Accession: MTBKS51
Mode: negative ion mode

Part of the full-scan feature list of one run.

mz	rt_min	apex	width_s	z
809.190	3.84	3.6e1	2	-
600.077	3.84	3.6e1	3	-
305.969	3.84	3.3e1	4	-
1181.309	3.84	3.1e1	3	-
920.144	3.84	1.5e1	3	-
522.020	3.84	1.0e1	4	-
183.015	3.85	1.8e1	10	-
161.045	3.85	1.4e1	3	-
439.039	3.86	3.4e1	4	-
529.034	3.86	3.3e1	3	-
521.175	3.88	3.3e1	2	-
581.186	3.88	2.7e1	3	-
557.026	3.92	3.4e1	4	-
498.092	3.92	2.8e1	4	-
627.945	3.92	2.0e1	2	-
639.120	3.92	9.1e0	5	-
499.053	3.93	3.1e1	5	-
953.110	3.93	2.0e1	5	-
864.179	3.93	1.6e1	4	-
928.110	3.93	1.4e1	3	-
598.972	3.93	1.2e1	6	-
545.985	3.93	7.4e0	6	-
650.120	3.95	2.2e1	4	-
785.199	3.96	1.5e1	5	-
652.102	3.96	1.2e1	3	-
916.065	3.97	1.7e1	3	-
990.194	3.97	1.3e1	2	-
795.174	3.97	1.4e1	4	-
427.091	3.98	2.3e1	2	-
121.030	3.98	2.2e1	4	-
600.966	3.98	2.1e1	4	-
453.102	3.98	1.2e1	4	-
860.149	3.98	1.1e1	4	-
487.029	3.98	6.1e0	6	-
191.037	4.00	2.6e1	3	-
352.109	4.02	3.5e1	4	-
487.120	4.03	2.6e1	2	-
836.342	4.03	1.9e1	4	-
195.065	4.03	3.6e1	5	-
975.360	4.04	2.7e1	3	-
